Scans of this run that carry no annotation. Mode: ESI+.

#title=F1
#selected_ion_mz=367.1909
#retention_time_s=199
|mz|RA|
|-----|-----|
|123.078|6|
|185.111|4|
|223.090|5|
|233.109|7|
|234.122|7|
|243.096|5|
|251.123|27|
|251.163|5|
|252.130|6|
|293.134|6|
|309.165|18|
|310.168|7|
|332.196|4|
|349.195|6|
|365.133|100|
|365.188|16|

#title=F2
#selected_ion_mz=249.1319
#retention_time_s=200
|mz|RA|
|-----|-----|
|117.983|55|
|120.090|61|
|125.057|61|
|135.011|55|
|146.072|53|
|151.110|76|
|155.056|55|
|155.108|53|
|156.060|58|
|163.110|50|
|170.998|55|
|173.058|61|
|175.036|76|
|177.083|61|
|179.081|61|
|181.060|66|
|185.929|55|
|189.022|61|
|193.078|58|
|195.116|55|
|197.068|53|
|206.129|74|
|209.108|63|
|218.101|66|
|219.087|58|
|221.091|55|
|225.062|53|
|228.075|84|
|229.064|58|
|229.142|61|
|230.121|100|
|231.109|53|
|233.156|68|
|243.043|58|
|247.132|87|
|247.164|66|

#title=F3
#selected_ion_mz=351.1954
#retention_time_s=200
|mz|RA|
|-----|-----|
|107.046|17|
|121.062|23|
|125.094|19|
|131.046|22|
|147.042|20|
|151.094|30|
|153.084|30|
|161.092|18|
|163.077|19|
|167.031|16|
|175.146|17|
|181.087|28|
|181.120|30|
|185.074|17|
|195.103|30|
|209.128|20|
|221.118|17|
|235.091|80|
|235.128|17|
|248.091|17|
|249.160|17|
|255.139|23|
|257.150|20|
|263.059|18|
|266.122|20|
|272.113|20|
|275.083|19|
|293.134|37|
|293.171|25|
|309.105|20|
|311.108|20|
|317.166|18|
|333.211|40|
|345.691|20|
|349.158|48|
|349.194|100|

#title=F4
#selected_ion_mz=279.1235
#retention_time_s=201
|mz|RA|
|-----|-----|
|105.031|40|
|108.048|29|
|121.097|26|
|131.046|43|
|145.094|27|
|146.065|26|
|147.081|23|
|156.080|24|
|159.109|29|
|160.087|25|
|165.014|23|
|165.048|26|
|171.115|26|
|174.017|28|
|175.107|24|
|179.099|31|
|183.101|24|
|184.055|24|
|192.054|34|
|199.073|78|
|201.105|23|
|203.991|28|
|207.103|24|
|211.071|90|
|215.122|27|
|220.090|30|
|225.088|67|
|231.078|25|
|232.168|64|
|233.166|45|
|237.087|100|
|238.090|25|
|259.078|26|
|260.157|27|
|263.130|25|
|264.108|24|

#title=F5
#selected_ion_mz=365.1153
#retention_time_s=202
|mz|RA|
|-----|-----|
|95.085|26|
|99.042|32|
|101.060|27|
|149.096|30|
|161.052|24|
|167.103|24|
|179.003|26|
|179.107|24|
|181.123|32|
|197.079|26|
|203.092|27|
|208.109|26|
|211.102|28|
|219.141|46|
|228.048|32|
|229.049|24|
|243.098|29|
|244.106|24|
|249.141|26|
|249.191|28|
|251.125|100|
|257.045|27|
|261.149|31|
|270.119|27|
|274.180|33|
|287.041|27|
|307.148|27|
|309.160|30|
|315.383|24|
|316.150|28|
|321.115|26|
|328.055|26|
|349.126|31|
|357.110|28|
|358.193|28|
|363.180|76|

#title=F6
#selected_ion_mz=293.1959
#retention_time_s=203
|mz|RA|
|-----|-----|
|101.057|5|
|111.042|18|
|129.053|20|
|183.099|11|
|201.111|100|
|202.114|17|
|273.166|18|
|274.171|5|

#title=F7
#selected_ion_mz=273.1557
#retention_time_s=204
|mz|RA|
|-----|-----|
|101.058|13|
|111.042|100|
|117.091|7|
|129.052|58|
|137.094|11|
|137.130|7|
|147.049|7|
|149.059|24|
|150.059|10|
|152.063|6|
|154.094|6|
|157.085|6|
|166.074|6|
|167.131|6|
|173.056|6|
|175.002|6|
|182.119|6|
|183.097|26|
|185.131|6|
|186.014|6|
|193.075|6|
|193.150|7|
|197.012|7|
|201.111|60|
|202.112|15|
|205.111|6|
|214.077|6|
|225.139|6|
|227.109|6|
|232.087|14|
|235.103|6|
|237.146|12|
|257.056|15|
|257.247|8|
|259.079|6|
|268.101|6|

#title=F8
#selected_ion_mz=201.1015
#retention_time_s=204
|mz|RA|
|-----|-----|
|101.058|40|
|102.063|5|
|105.029|6|
|107.044|5|
|109.102|11|
|111.011|6|
|111.042|100|
|111.082|8|
|112.047|18|
|113.058|6|
|119.083|6|
|120.993|6|
|123.080|5|
|129.053|71|
|130.066|8|
|137.092|5|
|140.120|5|
|145.093|6|
|147.062|5|
|153.045|6|
|153.092|6|
|155.076|7|
|155.110|12|
|165.087|11|
|166.122|6|
|169.020|5|
|173.126|6|
|177.038|5|
|179.075|8|
|181.058|7|
|183.100|18|
|184.096|6|
|199.137|4|

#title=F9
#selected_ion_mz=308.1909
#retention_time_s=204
|mz|RA|
|-----|-----|
|111.043|6|
|129.053|8|
|183.100|9|
|201.110|100|
|202.114|15|
|273.167|38|
|274.170|8|

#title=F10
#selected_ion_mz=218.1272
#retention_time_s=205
|mz|RA|
|-----|-----|
|101.060|4|
|111.043|20|
|129.053|25|
|183.100|10|
|184.100|5|
|201.110|100|
|202.113|12|
|203.115|4|

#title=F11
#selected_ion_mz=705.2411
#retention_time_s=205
|mz|RA|
|-----|-----|
|115.062|6|
|132.997|5|
|135.078|4|
|137.059|10|
|143.082|4|
|153.050|6|
|155.071|6|
|181.048|100|
|182.049|10|
|191.100|5|
|199.058|6|
|219.097|7|
|227.139|4|
|231.112|5|
|295.125|6|
|317.137|5|
|323.170|4|
|325.095|11|
|327.153|7|
|343.100|38|
|344.099|12|
|345.167|5|
|361.153|6|
|365.135|25|
|365.185|10|
|366.137|7|
|369.175|5|
|390.203|4|
|430.250|5|
|537.169|5|
|549.103|5|
|551.183|4|
|563.990|4|
|614.183|5|
|672.400|5|
|696.198|6|

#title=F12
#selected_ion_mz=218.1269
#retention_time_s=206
|mz|RA|
|-----|-----|
|101.057|6|
|105.031|18|
|107.085|7|
|111.042|45|
|112.044|7|
|112.084|7|
|120.996|7|
|129.054|44|
|129.071|7|
|130.058|5|
|139.074|8|
|141.053|6|
|145.096|6|
|147.062|7|
|163.115|7|
|165.022|8|
|173.095|6|
|179.105|6|
|183.062|6|
|183.099|28|
|188.066|8|
|195.044|6|
|196.120|6|
|198.071|7|
|200.080|6|
|201.110|100|
|201.864|7|
|202.114|34|
|203.015|7|
|208.060|7|
|209.068|8|

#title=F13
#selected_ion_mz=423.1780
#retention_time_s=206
|mz|RA|
|-----|-----|
|97.063|4|
|105.072|5|
|133.047|4|
|149.901|5|
|151.040|5|
|181.125|4|
|186.100|4|
|191.144|6|
|198.046|4|
|201.111|4|
|210.153|4|
|223.092|100|
|224.097|15|
|225.107|7|
|231.103|5|
|247.105|4|
|249.145|6|
|251.120|4|
|273.108|4|
|287.132|5|
|297.075|4|
|299.117|4|
|303.143|4|
|325.117|4|
|327.168|5|
|357.204|4|
|371.124|4|
|421.175|5|

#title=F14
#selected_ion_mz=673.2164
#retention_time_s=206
|mz|RA|
|-----|-----|
|122.037|7|
|127.036|7|
|137.058|21|
|151.037|100|
|152.042|10|
|153.053|16|
|157.105|9|
|169.047|18|
|175.036|9|
|181.047|97|
|182.050|10|
|187.075|7|
|189.093|7|
|195.092|7|
|199.058|17|
|201.057|7|
|209.071|10|
|219.098|8|
|240.083|9|
|295.073|13|
|300.118|8|
|301.080|7|
|313.090|74|
|314.092|32|
|318.097|7|
|325.087|10|
|327.159|15|
|331.148|24|
|343.099|55|
|345.161|10|
|361.148|8|
|439.170|7|
|501.316|8|
|551.715|7|
|581.360|7|
|655.235|8|

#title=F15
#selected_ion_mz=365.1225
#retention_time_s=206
|mz|RA|
|-----|-----|
|101.060|22|
|105.031|22|
|107.081|23|
|123.042|21|
|146.953|19|
|149.089|20|
|153.092|20|
|163.072|21|
|167.069|28|
|187.066|23|
|201.037|23|
|209.074|19|
|215.026|23|
|215.058|23|
|219.139|26|
|235.104|21|
|237.141|38|
|243.094|49|
|245.131|20|
|255.098|20|
|261.180|20|
|263.117|22|
|267.096|26|
|285.115|22|
|295.169|30|
|307.161|21|
|309.167|45|
|309.203|35|
|329.206|32|
|331.182|23|
|333.177|22|
|345.198|29|
|350.193|20|
|361.364|21|
|363.173|56|
|363.212|100|

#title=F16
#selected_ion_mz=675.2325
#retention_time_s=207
|mz|RA|
|-----|-----|
|137.058|7|
|151.037|100|
|152.040|9|
|169.047|15|
|181.047|5|
|189.088|6|
|295.079|6|
|295.130|4|
|313.090|77|
|314.093|16|
|327.158|11|
|328.160|4|
|345.166|5|
|365.129|8|

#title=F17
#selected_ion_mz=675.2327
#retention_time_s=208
|mz|RA|
|-----|-----|
|125.059|6|
|137.058|9|
|151.037|100|
|152.040|13|
|163.073|5|
|169.047|26|
|181.048|4|
|295.081|6|
|295.134|8|
|313.089|99|
|314.094|17|
|327.157|13|
|328.161|5|
|337.102|8|
|345.167|5|
|363.175|5|
|365.132|16|

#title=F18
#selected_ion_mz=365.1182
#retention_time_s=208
|mz|RA|
|-----|-----|
|105.071|35|
|111.076|34|
|119.083|48|
|126.053|32|
|137.056|35|
|141.105|34|
|157.095|35|
|165.053|32|
|181.042|37|
|181.122|32|
|183.095|42|
|183.137|35|
|184.142|35|
|186.996|32|
|188.121|45|
|195.067|42|
|229.007|34|
|235.049|37|
|235.128|60|
|237.111|35|
|243.101|38|
|249.119|38|
|262.979|35|
|263.132|43|
|265.147|32|
|267.155|43|
|275.129|34|
|286.099|42|
|295.097|34|
|308.103|37|
|309.208|62|
|317.211|34|
|345.070|35|
|347.179|40|
|363.177|77|
|363.214|100|

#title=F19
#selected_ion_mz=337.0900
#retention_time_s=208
|mz|RA|
|-----|-----|
|101.058|15|
|105.068|17|
|123.078|15|
|127.073|20|
|135.080|19|
|143.091|23|
|144.087|15|
|149.091|20|
|163.074|19|
|179.097|17|
|181.079|19|
|183.134|19|
|189.123|19|
|199.091|15|
|200.125|19|
|201.060|18|
|202.093|23|
|205.120|17|
|215.093|16|
|217.160|27|
|219.145|16|
|220.111|20|
|226.113|18|
|249.069|19|
|249.143|19|
|254.121|19|
|258.194|18|
|273.062|18|
|277.184|15|
|309.172|17|
|317.130|17|
|321.122|16|
|321.168|27|
|321.200|17|
|326.169|19|
|335.178|100|

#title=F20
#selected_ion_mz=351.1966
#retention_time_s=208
|mz|RA|
|-----|-----|
|93.068|15|
|145.098|10|
|146.070|11|
|153.094|12|
|157.045|12|
|165.091|11|
|165.127|12|
|175.115|12|
|183.035|12|
|183.094|12|
|186.052|13|
|203.149|12|
|211.127|11|
|215.140|11|
|219.062|10|
|221.151|11|
|236.129|12|
|249.078|11|
|249.135|11|
|252.084|10|
|263.111|12|
|267.076|13|
|276.156|11|
|277.141|10|
|285.078|11|
|292.161|10|
|295.039|11|
|295.193|10|
|299.196|16|
|313.180|15|
|317.211|10|
|325.128|11|
|333.139|11|
|333.230|13|
|349.161|38|
|349.195|100|

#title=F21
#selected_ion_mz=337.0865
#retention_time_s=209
|mz|RA|
|-----|-----|
|91.050|8|
|107.048|7|
|113.107|8|
|123.079|9|
|137.093|10|
|139.067|8|
|153.087|8|
|154.023|7|
|159.113|9|
|161.115|7|
|165.056|8|
|181.055|8|
|183.080|9|
|183.132|8|
|187.037|8|
|189.019|9|
|191.102|9|
|192.085|9|
|217.128|9|
|227.160|10|
|239.157|8|
|240.099|9|
|241.116|9|
|242.109|10|
|251.090|14|
|257.090|8|
|266.103|9|
|275.076|12|
|279.117|8|
|283.245|8|
|295.046|12|
|298.001|8|
|299.200|9|
|333.865|8|
|335.143|15|
|335.178|100|

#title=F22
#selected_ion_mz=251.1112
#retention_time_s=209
|mz|RA|
|-----|-----|
|93.068|10|
|97.993|6|
|98.068|6|
|105.070|5|
|107.027|6|
|107.083|6|
|115.039|6|
|133.095|6|
|135.117|5|
|137.091|5|
|144.056|6|
|144.075|5|
|148.085|5|
|153.067|6|
|159.116|4|
|165.122|5|
|173.078|4|
|173.132|7|
|207.138|6|
|211.069|6|
|213.037|5|
|217.048|6|
|221.112|5|
|223.136|5|
|229.073|5|
|233.081|7|
|233.123|5|
|235.134|5|
|247.084|4|
|249.143|100|

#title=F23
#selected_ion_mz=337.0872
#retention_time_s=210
|mz|RA|
|-----|-----|
|119.083|24|
|122.103|24|
|127.035|22|
|131.082|26|
|149.096|22|
|161.102|25|
|165.091|27|
|175.107|24|
|184.083|23|
|192.079|23|
|193.111|22|
|203.109|22|
|207.098|23|
|209.068|25|
|218.128|29|
|221.145|25|
|222.160|24|
|226.122|47|
|233.111|24|
|234.120|27|
|235.123|23|
|239.086|22|
|243.137|30|
|263.131|24|
|277.174|23|
|279.127|24|
|281.074|37|
|282.191|23|
|297.099|27|
|302.178|42|
|304.193|24|
|308.159|36|
|319.176|24|
|321.208|25|
|335.138|40|
|335.180|100|

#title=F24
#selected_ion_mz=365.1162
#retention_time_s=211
|mz|RA|
|-----|-----|
|93.073|28|
|105.069|23|
|107.083|21|
|117.001|23|
|123.078|26|
|137.092|22|
|156.135|26|
|163.073|22|
|167.075|22|
|175.110|21|
|180.109|21|
|183.105|22|
|193.095|24|
|195.022|26|
|195.100|21|
|196.845|27|
|207.138|24|
|217.151|27|
|223.095|23|
|223.130|24|
|225.145|22|
|227.124|21|
|237.114|57|
|243.056|23|
|243.098|38|
|249.143|24|
|257.195|24|
|265.127|27|
|273.141|22|
|291.197|23|
|300.136|29|
|333.198|24|
|347.215|36|
|349.130|32|
|363.178|100|
|363.212|45|

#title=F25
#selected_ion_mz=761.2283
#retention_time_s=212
|mz|RA|
|-----|-----|
|107.049|7|
|108.017|5|
|123.080|7|
|140.045|8|
|147.078|5|
|153.030|5|
|165.091|5|
|167.068|14|
|173.092|5|
|181.047|100|
|182.052|12|
|198.111|7|
|199.055|9|
|200.057|5|
|249.109|5|
|265.104|11|
|283.169|11|
|319.091|4|
|325.086|6|
|330.104|7|
|339.120|4|
|343.099|32|
|344.106|7|
|345.113|8|
|353.150|5|
|368.138|5|
|383.142|6|
|391.154|4|
|391.207|7|
|401.158|20|
|402.160|8|
|449.229|5|
|500.162|8|
|651.220|5|
|682.745|5|
|726.329|5|

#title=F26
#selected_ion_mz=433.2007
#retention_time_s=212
|mz|RA|
|-----|-----|
|107.048|37|
|115.050|6|
|119.082|9|
|121.065|7|
|131.047|18|
|141.067|5|
|145.062|10|
|147.078|8|
|149.057|5|
|157.063|8|
|159.078|6|
|173.092|8|
|185.054|5|
|187.108|20|
|189.124|8|
|213.126|12|
|245.134|5|
|283.166|8|
|305.150|7|
|307.167|100|
|308.170|18|
|319.171|4|
|343.166|4|
|349.177|27|
|350.181|8|
|361.177|23|
|362.181|6|
|379.188|11|
|431.199|5|

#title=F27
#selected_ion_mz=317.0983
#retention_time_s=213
|mz|RA|
|-----|-----|
|98.973|24|
|105.033|56|
|105.072|5|
|106.033|10|
|107.046|16|
|110.981|6|
|115.037|6|
|125.097|11|
|127.075|5|
|140.984|6|
|143.105|6|
|147.083|6|
|149.058|100|
|150.060|19|
|158.993|6|
|165.089|5|
|170.063|6|
|173.116|5|
|177.033|6|
|183.002|5|
|185.036|6|
|185.204|5|
|201.008|6|
|212.095|7|
|215.076|5|
|234.099|6|
|237.120|6|
|245.122|7|
|251.087|8|
|265.088|6|
|275.057|5|
|283.164|11|
|291.039|12|
|297.166|8|
|297.206|7|
|299.140|7|

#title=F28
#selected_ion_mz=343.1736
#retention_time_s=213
|mz|RA|
|-----|-----|
|90.903|5|
|105.031|31|
|106.036|7|
|107.049|6|
|109.065|8|
|121.063|5|
|121.105|5|
|129.094|4|
|131.089|5|
|133.066|5|
|145.059|4|
|149.096|7|
|161.096|6|
|162.065|5|
|163.073|100|
|164.077|5|
|165.089|5|
|167.105|5|
|173.095|6|
|181.044|5|
|188.111|5|
|189.123|6|
|191.140|5|
|195.100|7|
|199.979|6|
|237.107|6|
|256.124|5|
|259.095|6|
|259.172|5|
|267.125|5|
|271.171|5|
|277.194|5|
|291.194|14|
|292.199|5|
|307.172|7|
|341.212|6|

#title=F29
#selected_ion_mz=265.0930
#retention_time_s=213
|mz|RA|
|-----|-----|
|105.034|13|
|115.052|15|
|127.071|14|
|129.051|8|
|130.041|18|
|131.041|8|
|134.024|8|
|135.119|8|
|142.070|8|
|145.065|19|
|147.040|22|
|147.114|10|
|155.057|20|
|156.059|17|
|173.057|77|
|174.058|14|
|181.126|8|
|183.102|8|
|189.049|9|
|190.061|45|
|203.064|13|
|205.083|100|
|206.089|33|
|207.138|9|
|208.141|8|
|217.083|36|
|219.100|14|
|223.095|16|
|231.143|9|
|233.117|8|
|234.108|12|
|235.095|12|
|247.086|8|
|249.145|12|
|256.086|8|
|263.121|12|

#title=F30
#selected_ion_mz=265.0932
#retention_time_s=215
|mz|RA|
|-----|-----|
|102.046|9|
|105.031|8|
|109.064|8|
|115.054|9|
|116.059|25|
|117.066|16|
|121.063|12|
|125.098|8|
|128.062|14|
|133.100|18|
|141.091|8|
|144.055|7|
|145.061|38|
|147.041|11|
|147.117|8|
|155.059|7|
|156.053|9|
|173.058|80|
|174.061|14|
|189.125|10|
|190.059|37|
|197.008|9|
|201.111|8|
|203.069|11|
|204.068|11|
|205.083|100|
|206.086|26|
|217.084|66|
|218.091|34|
|219.088|9|
|220.040|7|
|223.094|18|
|231.097|11|
|235.093|21|
|247.137|12|
|263.125|11|

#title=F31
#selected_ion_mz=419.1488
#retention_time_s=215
|mz|RA|
|-----|-----|
|115.053|19|
|116.061|9|
|117.066|15|
|143.048|11|
|145.061|20|
|156.054|13|
|167.068|17|
|173.057|33|
|181.043|7|
|190.059|34|
|191.062|7|
|203.069|9|
|205.083|100|
|206.086|11|
|208.050|17|
|217.083|45|
|218.085|10|
|221.112|8|
|235.094|41|
|247.091|15|
|265.106|39|
|291.101|9|
|299.062|8|
|307.095|11|
|319.092|8|
|330.109|22|
|331.111|16|
|339.122|9|
|351.117|9|
|373.170|11|
|383.143|13|
|384.147|14|
|401.157|30|
|402.159|10|
|417.184|10|
|417.230|8|

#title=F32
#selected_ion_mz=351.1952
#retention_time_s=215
|mz|RA|
|-----|-----|
|109.059|13|
|109.100|12|
|117.065|13|
|121.066|12|
|123.076|13|
|125.097|24|
|143.065|12|
|144.052|13|
|145.045|12|
|154.060|12|
|170.087|12|
|179.107|14|
|191.102|12|
|209.091|12|
|209.117|12|
|211.126|35|
|213.106|12|
|221.116|14|
|222.119|12|
|227.124|12|
|248.091|12|
|252.134|13|
|258.149|14|
|259.159|12|
|263.159|13|
|273.138|13|
|293.137|14|
|313.068|13|
|314.166|14|
|315.195|20|
|320.655|14|
|333.201|19|
|337.171|15|
|349.117|13|
|349.158|12|
|349.194|100|

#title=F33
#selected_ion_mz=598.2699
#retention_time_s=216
|mz|RA|
|-----|-----|
|98.983|4|
|106.040|4|
|124.996|16|
|149.065|4|
|159.088|4|
|175.108|6|
|184.071|100|
|185.075|6|
|207.048|4|
|216.074|4|
|227.149|4|
|244.817|4|
|245.131|6|
|337.165|5|
|339.174|4|
|342.130|4|
|355.105|5|
|377.235|4|
|388.230|4|
|408.241|8|
|436.255|5|
|439.150|4|
|459.265|5|
|476.735|4|
|480.258|4|
|495.080|5|
|596.346|5|

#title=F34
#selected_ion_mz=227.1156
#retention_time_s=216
|mz|RA|
|-----|-----|
|95.088|10|
|107.050|9|
|109.065|8|
|109.098|12|
|114.954|8|
|117.070|8|
|121.065|14|
|123.077|15|
|127.078|8|
|129.067|8|
|135.115|41|
|136.116|8|
|139.074|8|
|139.109|8|
|143.101|9|
|145.096|16|
|146.100|8|
|149.056|31|
|149.094|9|
|161.130|8|
|163.110|100|
|164.115|18|
|167.857|8|
|181.086|9|
|181.120|68|
|182.126|10|
|191.141|9|
|194.082|10|
|195.083|11|
|203.058|8|
|208.089|9|
|209.114|69|
|209.153|16|
|210.117|30|
|217.107|9|
|225.111|10|

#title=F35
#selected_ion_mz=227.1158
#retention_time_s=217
|mz|RA|
|-----|-----|
|95.083|8|
|96.961|8|
|105.031|9|
|105.069|15|
|107.047|11|
|107.083|12|
|109.101|16|
|119.084|14|
|121.100|19|
|123.081|11|
|127.109|16|
|131.079|7|
|135.115|56|
|142.092|12|
|145.101|12|
|146.104|10|
|147.134|8|
|149.059|30|
|151.078|10|
|151.111|16|
|153.086|14|
|153.126|7|
|162.076|7|
|163.110|100|
|168.107|8|
|181.066|8|
|181.120|70|
|183.083|9|
|191.142|9|
|194.104|7|
|209.115|51|
|209.151|10|
|210.113|17|
|211.087|9|
|217.116|11|
|225.105|20|

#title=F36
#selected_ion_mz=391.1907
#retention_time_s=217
|mz|RA|
|-----|-----|
|101.058|38|
|109.096|32|
|149.023|31|
|175.078|32|
|182.105|28|
|191.144|29|
|192.072|32|
|194.066|32|
|195.072|45|
|214.132|29|
|215.143|29|
|226.053|32|
|227.130|31|
|229.115|31|
|238.107|31|
|245.135|29|
|251.049|49|
|251.131|35|
|253.079|33|
|256.121|29|
|277.091|31|
|281.100|29|
|286.076|32|
|292.082|29|
|306.159|29|
|309.101|47|
|317.148|31|
|338.103|41|
|357.185|32|
|359.208|29|
|370.135|49|
|371.206|45|
|373.191|31|
|373.256|29|
|389.192|100|
|389.232|36|

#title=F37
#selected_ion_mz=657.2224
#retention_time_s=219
|mz|RA|
|-----|-----|
|107.048|7|
|133.063|6|
|149.056|4|
|181.047|100|
|182.051|10|
|199.058|10|
|297.146|4|
|321.145|7|
|339.159|7|
|343.099|39|
|344.102|5|

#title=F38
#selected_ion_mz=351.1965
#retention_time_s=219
|mz|RA|
|-----|-----|
|107.087|15|
|109.063|14|
|119.083|30|
|123.077|14|
|125.066|13|
|128.061|13|
|137.028|13|
|154.055|13|
|163.112|15|
|165.140|17|
|173.100|15|
|179.145|15|
|191.143|18|
|195.097|15|
|197.007|28|
|201.127|13|
|205.126|17|
|205.154|15|
|207.137|27|
|209.131|15|
|220.138|13|
|223.026|13|
|237.120|16|
|247.168|14|
|251.172|16|
|256.058|14|
|269.147|15|
|293.184|13|
|295.182|15|
|313.180|15|
|319.119|26|
|333.166|17|
|335.214|14|
|336.683|14|
|349.163|35|
|349.194|100|

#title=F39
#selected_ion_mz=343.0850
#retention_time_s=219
|mz|RA|
|-----|-----|
|99.041|8|
|105.031|69|
|111.078|6|
|115.051|6|
|140.049|6|
|146.079|8|
|147.025|6|
|150.098|6|
|163.073|100|
|163.112|6|
|164.077|19|
|169.120|7|
|181.049|15|
|183.099|7|
|184.158|6|
|189.046|6|
|195.133|6|
|203.083|6|
|205.117|12|
|208.080|6|
|235.085|6|
|235.123|6|
|237.046|7|
|261.183|6|
|265.104|6|
|279.194|10|
|281.180|6|
|283.149|7|
|289.174|7|
|293.211|17|
|309.173|6|
|311.217|17|
|323.235|7|
|328.206|7|
|329.242|6|
|341.189|12|

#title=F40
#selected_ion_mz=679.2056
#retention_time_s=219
|mz|RA|
|-----|-----|
|137.055|8|
|157.103|9|
|171.067|9|
|181.043|11|
|208.121|8|
|220.052|7|
|230.061|10|
|247.036|7|
|254.143|7|
|290.149|7|
|302.171|13|
|333.211|8|
|337.101|63|
|337.195|19|
|338.102|11|
|339.106|14|
|348.179|8|
|351.205|11|
|352.222|13|
|363.175|11|
|365.134|100|
|365.194|12|
|366.137|20|
|366.192|13|
|379.202|11|
|381.164|7|
|435.910|9|
|447.250|8|
|473.260|7|
|479.226|7|
|520.525|9|
|541.197|7|
|577.736|10|
|599.869|10|
|635.369|9|
|664.361|7|

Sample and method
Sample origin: Homo sapiens
MS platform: maXis
Material: skin swab
Study: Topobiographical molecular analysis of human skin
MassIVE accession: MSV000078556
